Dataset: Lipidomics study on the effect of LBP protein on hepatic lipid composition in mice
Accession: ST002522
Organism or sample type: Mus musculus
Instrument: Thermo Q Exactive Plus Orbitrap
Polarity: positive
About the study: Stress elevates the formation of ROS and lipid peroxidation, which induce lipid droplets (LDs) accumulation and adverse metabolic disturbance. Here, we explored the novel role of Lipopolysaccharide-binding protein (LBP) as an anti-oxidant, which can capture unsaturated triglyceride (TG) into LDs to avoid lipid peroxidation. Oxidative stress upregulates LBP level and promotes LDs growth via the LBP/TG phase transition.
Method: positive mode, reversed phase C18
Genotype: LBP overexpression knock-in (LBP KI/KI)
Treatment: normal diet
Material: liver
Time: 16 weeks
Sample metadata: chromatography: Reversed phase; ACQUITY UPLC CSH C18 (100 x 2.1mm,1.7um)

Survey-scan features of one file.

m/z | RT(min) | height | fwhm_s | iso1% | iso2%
1030.8847 | 16.23 | 5.1e5 | 6 | - | -
771.6144 | 16.23 | 3.7e5 | 10 | - | -
230.1899 | 16.23 | 3.5e5 | 6 | - | -
993.7197 | 16.23 | 3.2e5 | 6 | - | -
961.7991 | 16.23 | 3.0e5 | 4 | - | -
229.1446 | 16.23 | 2.7e5 | 448 | - | -
327.0094 | 16.23 | 2.5e5 | 187 | - | -
806.7266 | 16.23 | 2.1e5 | 11 | 57 | -
780.7110 | 16.23 | 1.7e5 | 11 | - | -
253.1808 | 16.23 | 1.4e5 | 38 | - | -
217.6863 | 16.23 | 1.0e5 | 10 | - | -
262.0514 | 16.23 | 9.2e4 | 59 | - | -
464.1467 | 16.23 | 8.8e4 | 54 | - | -
251.2380 | 16.23 | 8.3e4 | 78 | - | -
237.1648 | 16.23 | 8.1e4 | 41 | - | -
217.9376 | 16.23 | 6.9e4 | 10 | - | -
219.1754 | 16.25 | 2.1e5 | 85 | - | -
295.9577 | 16.25 | 1.7e5 | 168 | - | -
700.6313 | 16.25 | 1.1e5 | 6 | - | -
251.1651 | 16.25 | 1.1e5 | 45 | - | -
257.1758 | 16.25 | 1.1e5 | 97 | - | -
345.8989 | 16.25 | 1.1e5 | 59 | - | -
469.4065 | 16.25 | 1.0e5 | 30 | - | -
516.4282 | 16.25 | 9.0e4 | 101 | - | -
408.3702 | 16.25 | 8.4e4 | 50 | - | -
246.2437 | 16.25 | 8.0e4 | 15 | - | -
811.6836 | 16.25 | 7.7e4 | 8 | - | -
298.2752 | 16.25 | 7.0e4 | 8 | - | -
310.3116 | 16.25 | 6.8e4 | 17 | - | -
832.7425 | 16.27 | 4.2e5 | 7 | 58 | 29
837.6983 | 16.27 | 2.9e5 | 6 | - | -
228.2333 | 16.27 | 9.5e4 | 104 | - | -
214.2539 | 16.27 | 7.5e4 | 47 | - | -
308.8595 | 16.27 | 7.5e4 | 10 | - | -
978.7636 | 16.30 | 1.6e5 | 25 | - | -
845.7043 | 16.30 | 9.8e4 | 17 | - | -
874.7388 | 16.30 | 7.1e4 | 7 | - | -
858.7607 | 16.32 | 1.7e6 | 10 | 52 | -
900.7755 | 16.32 | 1.1e6 | 21 | - | -
863.7139 | 16.32 | 8.0e5 | 7 | 60 | 17
935.8420 | 16.32 | 3.5e5 | 6 | - | -
978.9105 | 16.32 | 2.7e5 | 21 | 73 | -
964.8909 | 16.32 | 2.6e5 | 6 | - | -
772.6176 | 16.32 | 2.3e5 | 6 | - | -
956.7653 | 16.32 | 2.2e5 | 11 | - | -
380.2153 | 16.32 | 2.0e5 | 78 | - | -
921.8268 | 16.32 | 1.9e5 | 7 | - | -
745.5996 | 16.32 | 1.7e5 | 8 | - | -
317.1462 | 16.32 | 1.6e5 | 71 | - | -
937.8483 | 16.32 | 1.5e5 | 7 | - | -
1447.0429 | 16.32 | 1.2e5 | 11 | - | -
943.8531 | 16.32 | 1.1e5 | 8 | - | -
884.7761 | 16.34 | 9.7e5 | 11 | 76 | -
889.7299 | 16.34 | 4.5e5 | 8 | 66 | -
331.1617 | 16.34 | 1.9e5 | 78 | - | -
478.3911 | 16.34 | 1.6e5 | 47 | - | -
911.7863 | 16.34 | 1.5e5 | 13 | - | -
965.8180 | 16.34 | 1.4e5 | 8 | - | -
239.2259 | 16.34 | 1.1e5 | 99 | - | -
540.4497 | 16.34 | 1.0e5 | 29 | - | -
432.2823 | 16.34 | 9.5e4 | 53 | - | -
600.4714 | 16.34 | 8.8e4 | 27 | - | -
221.1545 | 16.34 | 8.2e4 | 10 | - | -
455.3901 | 16.34 | 7.7e4 | 6 | - | -
213.1495 | 16.34 | 7.5e4 | 99 | - | -
584.4763 | 16.34 | 7.3e4 | 8 | - | -
647.4619 | 16.34 | 7.3e4 | 10 | - | -
908.7746 | 16.37 | 6.1e5 | 6 | 62 | -
952.8260 | 16.37 | 5.7e5 | 8 | - | -
913.7309 | 16.37 | 3.4e5 | 4 | 67 | -
938.8005 | 16.37 | 2.3e5 | 8 | 60 | -
937.8006 | 16.37 | 2.2e5 | 7 | - | -
963.8185 | 16.37 | 1.3e5 | 7 | - | -
971.7333 | 16.37 | 8.8e4 | 11 | - | -
943.7188 | 16.39 | 1.2e6 | 6 | 68 | -
980.8678 | 16.39 | 9.0e5 | 7 | 87 | -
966.8540 | 16.39 | 8.5e5 | 6 | 66 | -
1006.8843 | 16.39 | 6.2e5 | 6 | 80 | 33
993.8740 | 16.39 | 3.7e5 | 4 | 44 | -
999.8248 | 16.39 | 1.4e5 | 6 | - | -
263.2017 | 16.39 | 8.1e4 | 88 | - | -
467.3750 | 16.39 | 7.8e4 | 8 | - | -
838.7896 | 16.41 | 7.1e5 | 6 | - | -
934.7894 | 16.41 | 3.7e5 | 7 | 68 | -
864.8057 | 16.41 | 3.0e5 | 6 | - | -
939.7443 | 16.41 | 2.2e5 | 7 | - | -
304.2494 | 16.41 | 1.2e5 | 82 | - | -
446.3496 | 16.41 | 8.9e4 | 70 | - | -
356.2893 | 16.41 | 8.7e4 | 14 | - | -
265.1808 | 16.44 | 1.4e5 | 35 | - | -
225.2223 | 16.44 | 1.0e5 | 77 | - | -
225.1131 | 16.44 | 8.8e4 | 15 | - | -
818.7263 | 16.46 | 1.5e6 | 6 | 63 | -
904.8333 | 16.46 | 7.9e5 | 8 | 74 | -
890.8218 | 16.46 | 7.2e5 | 8 | 70 | -
211.6861 | 16.46 | 6.7e5 | 6 | - | -
1680.4351 | 16.46 | 6.6e5 | 6 | - | -
841.6723 | 16.46 | 6.0e5 | 6 | - | -
823.6829 | 16.46 | 4.5e5 | 6 | 67 | -
211.6922 | 16.46 | 3.5e5 | 7 | - | -
910.6709 | 16.46 | 2.5e5 | 7 | - | -
570.4599 | 16.46 | 2.4e5 | 64 | - | -
573.4902 | 16.46 | 2.3e5 | 8 | - | -
211.9430 | 16.46 | 2.1e5 | 7 | - | -
235.1702 | 16.46 | 1.8e5 | 36 | - | -
280.0978 | 16.46 | 1.8e5 | 56 | - | -
549.4902 | 16.46 | 1.7e5 | 7 | - | -
445.1219 | 16.46 | 1.7e5 | 103 | - | -
474.3811 | 16.46 | 1.5e5 | 119 | - | -
972.8047 | 16.48 | 9.9e5 | 6 | 70 | -
1706.4509 | 16.48 | 8.2e5 | 6 | 118 | -
894.8119 | 16.48 | 8.2e5 | 6 | - | -
922.8448 | 16.48 | 6.1e5 | 10 | - | -
575.5057 | 16.48 | 4.0e5 | 8 | - | -
237.2223 | 16.48 | 2.5e5 | 101 | - | -
245.2274 | 16.48 | 2.0e5 | 104 | - | -
1000.8356 | 16.48 | 1.9e5 | 11 | - | -
243.0204 | 16.48 | 1.6e5 | 112 | - | -
251.2379 | 16.48 | 1.2e5 | 11 | - | -
265.0046 | 16.48 | 1.1e5 | 68 | - | -
329.2334 | 16.48 | 1.1e5 | 46 | - | -
1758.4832 | 16.51 | 1.2e6 | 5 | 111 | -
218.4406 | 16.51 | 1.1e6 | 5 | - | -
914.8126 | 16.51 | 1.0e6 | 4 | 66 | -
218.1966 | 16.51 | 1.0e6 | 5 | - | -
913.7999 | 16.51 | 7.7e5 | 7 | - | -
218.4473 | 16.51 | 6.4e5 | 8 | - | -
935.6877 | 16.51 | 6.4e5 | 5 | 44 | 43
946.7221 | 16.51 | 6.3e5 | 7 | - | -
224.6936 | 16.51 | 5.9e5 | 5 | - | -
219.4287 | 16.51 | 5.1e5 | 5 | - | -
599.5062 | 16.51 | 4.0e5 | 5 | - | -
962.7073 | 16.51 | 4.0e5 | 4 | - | -
224.9445 | 16.51 | 4.0e5 | 5 | - | -
219.6797 | 16.51 | 3.1e5 | 5 | - | -
219.4352 | 16.51 | 2.9e5 | 7 | - | -
224.7005 | 16.51 | 2.9e5 | 5 | - | -
329.0063 | 16.51 | 2.7e5 | 101 | - | -
241.2171 | 16.51 | 2.1e5 | 54 | - | -
280.2646 | 16.51 | 2.0e5 | 38 | - | -
225.9331 | 16.51 | 1.8e5 | 7 | - | -
680.4842 | 16.51 | 1.8e5 | 19 | - | -
366.1994 | 16.51 | 1.6e5 | 21 | - | -
388.2558 | 16.51 | 1.6e5 | 25 | - | -
265.2536 | 16.51 | 1.6e5 | 71 | - | -
209.1546 | 16.51 | 1.6e5 | 82 | - | -
298.2471 | 16.51 | 1.5e5 | 258 | - | -
424.3650 | 16.51 | 1.5e5 | 46 | - | -
420.3209 | 16.51 | 1.4e5 | 147 | - | -
504.3914 | 16.51 | 1.4e5 | 24 | - | -
489.4003 | 16.51 | 1.4e5 | 15 | - | -
628.5545 | 16.51 | 1.3e5 | 21 | - | -
460.3654 | 16.51 | 1.3e5 | 101 | - | -
288.2544 | 16.51 | 1.2e5 | 50 | - | -
587.5471 | 16.51 | 1.1e5 | 26 | - | -
350.2556 | 16.51 | 1.1e5 | 39 | - | -
370.2966 | 16.51 | 1.1e5 | 16 | - | -
302.3065 | 16.51 | 1.1e5 | 40 | - | -
207.1752 | 16.51 | 9.7e4 | 21 | - | -
255.2329 | 16.53 | 4.7e5 | 93 | - | -
462.1486 | 16.53 | 3.8e5 | 131 | 42 | -
765.5809 | 16.53 | 2.9e5 | 64 | - | -
1784.4932 | 16.53 | 2.7e5 | 5 | - | -
213.1130 | 16.53 | 2.6e5 | 17 | - | -
1782.4838 | 16.53 | 2.1e5 | 11 | - | -
357.3013 | 16.53 | 2.1e5 | 46 | - | -
243.1237 | 16.53 | 1.8e5 | 24 | - | -
210.1344 | 16.53 | 1.7e5 | 29 | - | -
219.2116 | 16.53 | 1.6e5 | 32 | - | -
241.1443 | 16.53 | 1.5e5 | 45 | - | -
205.1595 | 16.53 | 1.3e5 | 18 | - | -
211.1337 | 16.53 | 1.3e5 | 42 | - | -
539.1661 | 16.53 | 1.3e5 | 181 | - | -
331.0034 | 16.53 | 1.3e5 | 22 | - | -
257.1393 | 16.53 | 1.2e5 | 43 | - | -
252.2049 | 16.53 | 1.2e5 | 56 | - | -
225.1859 | 16.53 | 1.0e5 | 14 | - | -
267.1599 | 16.53 | 9.8e4 | 22 | - | -
369.3529 | 16.55 | 1.3e6 | 5 | - | -
1006.8845 | 16.55 | 1.3e6 | 8 | 94 | -
992.8690 | 16.55 | 1.1e6 | 8 | - | -
910.7890 | 16.55 | 9.6e5 | 7 | 70 | -
977.8375 | 16.55 | 6.5e5 | 10 | - | -
722.6491 | 16.55 | 3.5e5 | 6 | - | -
915.7451 | 16.55 | 3.3e5 | 10 | 87 | -
964.8196 | 16.55 | 3.0e5 | 8 | - | -
979.8549 | 16.55 | 2.4e5 | 4 | - | -
1033.9021 | 16.55 | 2.0e5 | 7 | - | -
236.1685 | 16.55 | 1.3e5 | 19 | - | -
295.2644 | 16.55 | 1.1e5 | 72 | - | -
243.1601 | 16.55 | 9.5e4 | 75 | - | -
223.1337 | 16.55 | 9.0e4 | 25 | - | -
974.8189 | 16.57 | 7.5e5 | 14 | 84 | -
969.7349 | 16.57 | 4.3e5 | 10 | 62 | 78
979.7758 | 16.57 | 3.9e5 | 14 | 60 | -
1018.8851 | 16.57 | 2.3e5 | 4 | - | -
353.2698 | 16.57 | 1.8e5 | 387 | - | -
253.1444 | 16.57 | 8.3e4 | 61 | - | -
782.7266 | 16.60 | 1.6e6 | 5 | 57 | -
808.7423 | 16.60 | 8.6e5 | 8 | 60 | -
787.6817 | 16.60 | 6.9e5 | 6 | - | -
936.8997 | 16.60 | 2.3e5 | 19 | - | -
275.1188 | 16.60 | 1.0e5 | 10 | - | -
546.4023 | 16.60 | 8.8e4 | 8 | - | -
834.7581 | 16.62 | 1.6e6 | 7 | 54 | 24
839.7132 | 16.62 | 8.5e5 | 7 | 62 | -
813.6976 | 16.62 | 4.4e5 | 8 | 55 | -
311.1275 | 16.62 | 1.9e5 | 75 | - | -
262.0512 | 16.62 | 1.1e5 | 7 | - | -
866.7835 | 16.64 | 3.8e5 | 8 | 53 | -
871.7399 | 16.64 | 2.1e5 | 6 | - | -
277.9111 | 16.64 | 1.5e5 | 11 | - | -
216.9236 | 16.64 | 1.2e5 | 8 | - | -
923.8870 | 16.64 | 8.5e4 | 8 | - | -
891.7446 | 16.67 | 1.5e6 | 7 | 60 | 16
955.7740 | 16.67 | 1.1e6 | 12 | 63 | 32
883.7756 | 16.67 | 7.1e5 | 15 | - | -
922.8448 | 16.67 | 2.8e5 | 7 | 54 | -
907.7180 | 16.67 | 1.7e5 | 6 | - | -
261.2224 | 16.67 | 1.3e5 | 125 | - | -
950.8732 | 16.67 | 9.6e4 | 7 | - | -
962.9155 | 16.67 | 9.5e4 | 8 | - | -
253.2535 | 16.67 | 9.5e4 | 11 | - | -
207.1388 | 16.67 | 8.0e4 | 6 | - | -
919.7188 | 16.69 | 1.6e6 | 6 | 62 | -
953.8373 | 16.69 | 1.4e6 | 8 | 60 | 24
982.8831 | 16.69 | 1.1e6 | 6 | 68 | -
945.7342 | 16.69 | 1.1e6 | 7 | 58 | -
968.8699 | 16.69 | 9.5e5 | 6 | 67 | -
1008.9001 | 16.69 | 8.1e5 | 7 | 58 | 34
994.8853 | 16.69 | 6.5e5 | 7 | 57 | 40
906.7538 | 16.69 | 5.4e5 | 6 | - | -
940.8224 | 16.69 | 4.0e5 | 6 | - | -
939.8164 | 16.69 | 3.2e5 | 6 | - | -
773.6288 | 16.69 | 2.6e5 | 4 | - | -
966.8309 | 16.69 | 2.3e5 | 7 | 62 | -
948.7403 | 16.69 | 2.2e5 | 6 | - | -
965.8317 | 16.69 | 2.2e5 | 7 | - | -
917.7602 | 16.69 | 1.8e5 | 6 | - | -
972.7474 | 16.69 | 1.6e5 | 7 | - | -
231.1974 | 16.69 | 1.5e5 | 12 | - | -
997.7511 | 16.69 | 1.2e5 | 7 | - | -
224.6938 | 16.71 | 2.3e5 | 4 | - | -
283.1915 | 16.71 | 2.0e5 | 184 | - | -
540.4493 | 16.71 | 1.1e5 | 8 | - | -
281.1756 | 16.71 | 8.3e4 | 7 | - | -
936.8045 | 16.74 | 3.6e5 | 5 | - | -
369.3523 | 16.76 | 8.5e5 | 4 | - | -
845.6951 | 16.76 | 5.1e5 | 7 | - | -
764.5775 | 16.76 | 5.0e5 | 64 | - | -
280.1635 | 16.76 | 5.0e5 | 121 | - | -
205.9366 | 16.78 | 1.5e6 | 5 | - | -
274.2746 | 16.78 | 7.9e5 | 9 | - | -
281.2486 | 16.78 | 7.4e5 | 119 | - | -
218.9511 | 16.80 | 1.6e6 | 6 | - | -
577.5198 | 16.80 | 1.5e6 | 6 | - | -
212.4469 | 16.80 | 9.4e5 | 6 | - | -
947.7345 | 16.80 | 8.4e5 | 9 | - | -
603.5368 | 16.80 | 5.8e5 | 10 | - | -
271.2277 | 16.80 | 5.1e5 | 104 | - | -
917.8358 | 16.82 | 1.3e6 | 7 | - | -
1762.5102 | 16.82 | 1.2e6 | 4 | - | -
225.1977 | 16.82 | 1.2e6 | 6 | - | -
915.8144 | 16.82 | 8.9e5 | 7 | - | -
978.8472 | 16.82 | 6.5e5 | 24 | - | -
277.2174 | 16.82 | 6.2e5 | 477 | - | -
750.5602 | 16.82 | 4.5e5 | 10 | - | -
309.2068 | 16.82 | 4.3e5 | 10 | - | -
921.7295 | 16.84 | 9.6e5 | 9 | 57 | -
205.0868 | 16.84 | 4.4e5 | 42 | - | -
976.8361 | 16.86 | 9.3e5 | 11 | 61 | -
955.7772 | 16.88 | 6.8e5 | 5 | - | -
886.7920 | 16.88 | 4.6e5 | 9 | - | -
311.2590 | 16.88 | 2.7e5 | 11 | - | -
859.7629 | 16.88 | 2.4e5 | 11 | - | -
215.1287 | 16.88 | 1.6e5 | 9 | - | -
270.2154 | 16.88 | 1.3e5 | 9 | - | -
304.2494 | 16.88 | 1.1e5 | 9 | - | -
1573.4370 | 16.90 | 1.0e6 | 5 | 127 | -
774.8822 | 16.90 | 7.2e5 | 5 | 54 | -
392.2891 | 16.90 | 3.3e5 | 9 | - | -
253.2172 | 16.90 | 2.9e5 | 11 | - | -
309.2437 | 16.90 | 1.3e5 | 8 | - | -
253.2536 | 16.90 | 1.2e5 | 8 | - | -
299.2227 | 16.90 | 1.2e5 | 8 | - | -
857.7040 | 16.92 | 5.1e5 | 5 | - | -
282.2801 | 16.92 | 3.7e5 | 11 | - | -
948.7547 | 16.92 | 3.0e5 | 4 | - | -
614.5751 | 16.92 | 1.5e5 | 8 | - | -
1673.4682 | 16.92 | 1.5e5 | 7 | - | -
371.3171 | 16.92 | 1.4e5 | 9 | - | -
300.2626 | 16.92 | 1.3e5 | 11 | - | -
285.2072 | 16.92 | 1.2e5 | 8 | - | -
628.5540 | 16.92 | 1.0e5 | 8 | - | -
228.2332 | 16.92 | 1.0e5 | 7 | - | -
264.2415 | 16.92 | 9.4e4 | 7 | - | -
537.4902 | 16.95 | 1.1e6 | 5 | - | -
1609.4407 | 16.95 | 1.1e6 | 4 | - | -
916.8356 | 16.95 | 1.0e6 | 7 | - | -
202.6863 | 16.95 | 6.8e5 | 5 | - | -
883.7124 | 16.95 | 4.0e5 | 5 | 73 | -
202.9371 | 16.95 | 3.6e5 | 5 | - | -
384.3354 | 16.95 | 2.6e5 | 9 | - | -
313.2385 | 16.95 | 2.3e5 | 11 | - | -
237.2222 | 16.95 | 2.2e5 | 11 | - | -
209.1903 | 16.95 | 2.1e5 | 7 | - | -
613.1857 | 16.95 | 2.1e5 | 9 | - | -
380.2152 | 16.95 | 2.0e5 | 9 | - | -
452.3963 | 16.95 | 1.9e5 | 9 | - | -
265.2172 | 16.95 | 1.6e5 | 8 | - | -
983.8071 | 16.95 | 1.6e5 | 7 | - | -
687.2048 | 16.95 | 1.6e5 | 7 | - | -
366.1995 | 16.95 | 1.5e5 | 8 | - | -
832.7792 | 16.95 | 1.5e5 | 7 | - | -
512.4182 | 16.95 | 1.5e5 | 8 | - | -
231.1237 | 16.95 | 1.3e5 | 8 | - | -
221.1912 | 16.95 | 1.2e5 | 7 | - | -
504.3916 | 16.95 | 1.1e5 | 7 | - | -
496.4231 | 16.95 | 1.1e5 | 5 | - | -
760.2241 | 16.95 | 1.1e5 | 8 | - | -
263.2018 | 16.95 | 1.1e5 | 8 | - | -
211.1702 | 16.95 | 1.0e5 | 5 | - | -
215.6945 | 16.95 | 9.8e4 | 5 | - | -
221.1547 | 16.95 | 8.3e4 | 5 | - | -
914.8206 | 16.97 | 1.1e6 | 8 | 78 | -
957.7919 | 16.97 | 9.0e5 | 8 | 72 | 41
919.7761 | 16.97 | 3.6e5 | 7 | 72 | -
980.8625 | 16.97 | 3.4e5 | 11 | 57 | -
255.2328 | 16.97 | 3.4e5 | 11 | - | -
235.2066 | 16.97 | 2.8e5 | 11 | - | -
226.9525 | 16.97 | 2.5e5 | 8 | - | -
478.3911 | 16.97 | 2.1e5 | 11 | - | -
311.1276 | 16.97 | 2.1e5 | 8 | - | -
317.1460 | 16.97 | 2.0e5 | 9 | - | -
765.5807 | 16.97 | 2.0e5 | 9 | - | -
331.1618 | 16.97 | 1.8e5 | 8 | - | -
1036.9341 | 16.97 | 1.8e5 | 5 | - | -
820.7413 | 16.97 | 1.6e5 | 8 | - | -
963.9185 | 16.97 | 1.5e5 | 7 | 89 | -
860.7706 | 16.97 | 1.5e5 | 7 | - | -
298.2470 | 16.97 | 1.5e5 | 8 | - | -
388.2555 | 16.97 | 1.4e5 | 8 | - | -
281.2122 | 16.97 | 1.0e5 | 9 | - | -
974.7674 | 16.97 | 1.0e5 | 5 | - | -
885.7892 | 16.99 | 8.2e5 | 9 | - | -
245.1392 | 16.99 | 2.2e5 | 11 | - | -
327.0092 | 16.99 | 2.2e5 | 11 | - | -
413.2680 | 16.99 | 2.0e5 | 8 | - | -
288.9231 | 16.99 | 1.8e5 | 9 | - | -
342.3103 | 16.99 | 1.5e5 | 8 | - | -
237.1859 | 16.99 | 1.3e5 | 8 | - | -
307.1914 | 16.99 | 8.8e4 | 7 | - | -
338.3429 | 17.01 | 4.3e5 | 11 | - | -
908.8129 | 17.01 | 4.2e5 | 5 | - | -
488.3967 | 17.01 | 2.3e5 | 11 | - | -
898.7359 | 17.11 | 1.6e6 | 11 | - | -
391.2856 | 17.17 | 1.2e6 | 9 | - | -
907.7765 | 17.17 | 1.0e6 | 4 | - | -
279.0942 | 17.19 | 1.2e6 | 9 | - | -
536.1677 | 17.19 | 9.9e5 | 10 | - | -
836.7724 | 17.19 | 6.0e5 | 8 | - | -
980.8664 | 17.19 | 5.3e5 | 6 | - | -
299.2590 | 17.19 | 5.2e5 | 9 | - | -
1671.5437 | 17.21 | 1.6e6 | 6 | 131 | 71
209.9509 | 17.21 | 1.3e6 | 5 | - | -
216.1976 | 17.21 | 1.2e6 | 4 | - | -
918.8485 | 17.21 | 1.0e6 | 8 | - | -
885.7336 | 17.21 | 9.9e5 | 6 | - | -
1702.5068 | 17.21 | 8.5e5 | 5 | 102 | -
942.8401 | 17.21 | 7.1e5 | 5 | 53 | -
901.7031 | 17.21 | 4.4e5 | 5 | - | -
286.2386 | 17.21 | 2.8e5 | 6 | - | -
834.7940 | 17.23 | 1.7e6 | 5 | - | -
911.7319 | 17.23 | 1.1e6 | 5 | - | -
537.4897 | 17.23 | 1.0e6 | 5 | - | -
263.2378 | 17.23 | 6.7e5 | 9 | - | -
663.4565 | 17.23 | 4.9e5 | 8 | - | -
282.2800 | 17.23 | 4.7e5 | 8 | - | -
612.5589 | 17.23 | 4.4e5 | 8 | - | -
217.1078 | 17.25 | 4.7e5 | 8 | - | -
338.3428 | 17.25 | 4.6e5 | 8 | - | -
280.0977 | 17.25 | 2.7e5 | 8 | - | -
258.0984 | 17.25 | 2.7e5 | 6 | - | -
227.1285 | 17.25 | 2.3e5 | 6 | - | -
886.8270 | 17.27 | 1.3e6 | 5 | 54 | -
801.6974 | 17.27 | 8.3e5 | 8 | - | -
685.2078 | 17.27 | 4.3e5 | 8 | - | -
235.2067 | 17.27 | 2.9e5 | 6 | - | -
798.7483 | 17.30 | 1.1e6 | 10 | - | -
383.3320 | 17.30 | 9.0e5 | 10 | - | -
300.1455 | 17.30 | 7.7e5 | 10 | - | -
383.3321 | 17.47 | 1.1e6 | 7 | - | -
295.2277 | 17.47 | 1.0e6 | 7 | - | -
611.1879 | 17.47 | 9.5e5 | 7 | - | -
277.2169 | 17.47 | 6.0e5 | 6 | - | -
902.8194 | 17.47 | 5.7e5 | 5 | - | -
212.6998 | 17.47 | 5.1e5 | 6 | - | -
536.1676 | 17.49 | 9.9e5 | 7 | - | -
205.0865 | 17.49 | 5.3e5 | 5 | - | -
610.1874 | 17.51 | 1.1e6 | 7 | - | -
